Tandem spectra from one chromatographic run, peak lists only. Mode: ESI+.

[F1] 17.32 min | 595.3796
55.0174 <7>
68.0226 <8>
83.0129 <8>
84.0169 <7>
112.0528 <12>
124.0755 <7>
254.2644 <11>
331.1658 <8>
509.2723 <9>
595.3793 <100>

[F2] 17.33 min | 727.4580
98.0369 <12>
141.0501 <3>
142.0598 <5>
155.0673 <5>
176.0661 <4>
199.0929 <5>
252.9710 <4>
524.2631 <4>
642.3472 <4>
727.4537 <100>

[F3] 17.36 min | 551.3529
112.0555 <6>
118.9899 <5>
121.0658 <5>
127.0377 <5>
194.1157 <5>
236.9802 <5>
341.2251 <7>
365.2721 <5>
465.2437 <8>
551.3559 <100>

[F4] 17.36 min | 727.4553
86.0976 <6>
155.0672 <8>
156.0736 <7>
186.0888 <5>
199.0954 <8>
225.1673 <5>
265.2580 <5>
271.1511 <5>
388.8320 <5>
727.4550 <100>

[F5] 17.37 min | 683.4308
83.0100 <9>
104.1092 <4>
111.1189 <4>
112.0478 <4>
142.0612 <9>
156.0756 <12>
167.9857 <3>
502.7181 <4>
681.6101 <4>
683.4305 <100>

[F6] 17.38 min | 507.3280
68.0217 <5>
74.0485 <6>
105.0712 <5>
117.0901 <3>
142.0596 <8>
155.0686 <4>
171.0612 <4>
215.0868 <4>
429.3141 <7>
507.3289 <100>

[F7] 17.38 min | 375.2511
95.0459 <6>
109.1009 <5>
120.0827 <10>
120.1071 <7>
142.0274 <5>
166.0867 <12>
199.0744 <6>
207.1009 <5>
301.1377 <7>
375.2523 <100>

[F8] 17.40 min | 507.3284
83.0138 <3>
90.9762 <2>
107.0870 <3>
109.0734 <4>
112.0480 <6>
149.0959 <2>
200.0982 <3>
225.1017 <3>
322.8276 <2>
507.3276 <100>

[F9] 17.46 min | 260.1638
118.9279 <5>
132.9864 <6>
146.0612 <23>
147.0697 <7>
150.0487 <7>
154.9317 <4>
175.0620 <16>
188.0714 <11>
205.1363 <5>
260.1627 <100>

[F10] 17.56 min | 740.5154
67.0531 <7>
69.0697 <8>
95.0862 <10>
120.9666 <46>
164.0085 <100>
577.5170 <10>
578.5284 <8>
599.5013 <25>
697.4738 <29>
740.5137 <33>

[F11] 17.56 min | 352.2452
61.0096 <18>
81.0177 <100>
89.0446 <10>
89.0603 <8>
108.0430 <15>
136.0729 <8>
158.9642 <10>
165.1152 <8>
194.1153 <56>
195.1183 <14>

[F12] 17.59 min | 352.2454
81.0181 <100>
94.0270 <31>
95.0330 <7>
122.0592 <7>
136.0739 <13>
150.0877 <13>
165.1107 <30>
192.0994 <8>
194.1158 <58>
210.1111 <13>

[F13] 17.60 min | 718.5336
57.0689 <11>
67.0533 <5>
69.0693 <10>
71.0849 <5>
81.0696 <5>
265.2542 <7>
282.2797 <5>
577.5170 <100>
578.5210 <34>
579.5234 <7>

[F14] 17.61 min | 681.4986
81.0181 <39>
94.0274 <12>
122.0575 <9>
150.0889 <9>
165.1126 <97>
194.1150 <100>
195.1192 <10>
210.1102 <20>
211.1148 <9>
352.2438 <18>

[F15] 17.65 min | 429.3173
75.0239 <8>
81.0184 <9>
90.9761 <20>
101.0690 <13>
123.0791 <9>
132.1005 <11>
158.9657 <11>
166.0532 <30>
366.3083 <8>
429.3182 <100>

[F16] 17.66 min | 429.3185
69.0689 <9>
101.0711 <7>
158.9619 <7>
166.0532 <10>
171.0936 <7>
239.1593 <6>
313.1370 <6>
318.2774 <9>
366.3025 <8>
429.3203 <100>

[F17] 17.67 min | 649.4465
95.0840 <11>
158.9637 <5>
169.0688 <5>
194.1156 <6>
204.0001 <5>
266.8689 <7>
479.3690 <7>
601.3794 <8>
647.4831 <6>
649.4462 <100>

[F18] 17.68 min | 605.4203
132.9870 <4>
154.1195 <5>
295.1863 <7>
320.1613 <3>
320.2227 <3>
430.8627 <5>
465.3590 <3>
466.3699 <4>
603.5605 <4>
605.4205 <100>

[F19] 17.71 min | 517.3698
71.0469 <6>
72.0423 <9>
118.0684 <4>
136.0609 <24>
186.9784 <7>
189.1028 <16>
195.0158 <5>
253.9848 <5>
298.9301 <6>
517.3697 <100>

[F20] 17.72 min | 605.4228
112.9217 <6>
165.1141 <10>
173.1342 <6>
174.0896 <8>
211.1145 <7>
235.1701 <6>
360.1882 <8>
447.1422 <5>
514.9020 <6>
605.4229 <100>

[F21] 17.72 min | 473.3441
144.0781 <5>
156.9549 <2>
200.9525 <4>
209.0934 <2>
258.2180 <4>
347.2644 <3>
443.2906 <2>
473.3448 <100>

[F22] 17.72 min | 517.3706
119.0377 <4>
132.0486 <3>
136.0643 <4>
153.0220 <4>
157.0432 <7>
189.1026 <3>
195.0996 <6>
216.9544 <4>
322.0172 <5>
517.3706 <100>

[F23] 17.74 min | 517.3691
85.1006 <11>
119.0345 <9>
136.0645 <8>
156.9553 <5>
171.0918 <6>
176.0628 <11>
189.1050 <5>
297.1797 <7>
380.1700 <5>
517.3690 <100>

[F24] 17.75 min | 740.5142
55.0535 <12>
57.0694 <8>
71.0844 <8>
120.9675 <30>
145.9980 <13>
164.0087 <100>
577.5200 <17>
599.4990 <23>
697.4755 <28>
740.5185 <28>

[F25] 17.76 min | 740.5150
57.0692 <7>
120.9658 <34>
164.0081 <100>
577.5200 <12>
578.5193 <6>
599.4996 <12>
600.5093 <5>
697.4739 <13>
698.4821 <7>
740.5140 <46>

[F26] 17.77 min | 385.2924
86.0950 <14>
97.0644 <16>
118.9213 <24>
125.1313 <14>
193.0363 <11>
226.2171 <12>
228.1754 <14>
237.2003 <13>
385.2922 <100>

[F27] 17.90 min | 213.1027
100.9360 <9>
118.0640 <17>
131.0865 <11>
153.0468 <9>
155.0590 <33>
168.0677 <13>
169.0777 <51>
170.0836 <54>
198.0813 <21>
213.1041 <100>

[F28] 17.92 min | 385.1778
69.0683 <10>
105.0328 <13>
107.0870 <7>
121.1019 <8>
135.9179 <4>
161.9956 <9>
216.1445 <7>
274.0751 <5>
369.2749 <5>
385.1783 <100>

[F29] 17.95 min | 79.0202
47.9648 <17>
50.0145 <17>
62.0179 <27>
63.9976 <100>
77.0394 <12>
79.0200 <67>

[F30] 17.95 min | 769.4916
55.0534 <9>
69.0689 <10>
83.0496 <7>
164.0088 <9>
195.0035 <100>
575.4972 <14>
576.5100 <8>
597.4846 <9>
629.4696 <7>
769.4925 <22>

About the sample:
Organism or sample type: Pseudomonas aeruginosa
Mass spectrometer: timsTOF Pro
Study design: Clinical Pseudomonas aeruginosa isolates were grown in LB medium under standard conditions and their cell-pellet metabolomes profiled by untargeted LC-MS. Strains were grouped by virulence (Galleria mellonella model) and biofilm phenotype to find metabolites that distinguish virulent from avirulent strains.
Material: bacterial cell pellet
Extract: methanol
Time: grown to OD600 about 2
Medium: LB medium
Strain: isolate ESP083
Method: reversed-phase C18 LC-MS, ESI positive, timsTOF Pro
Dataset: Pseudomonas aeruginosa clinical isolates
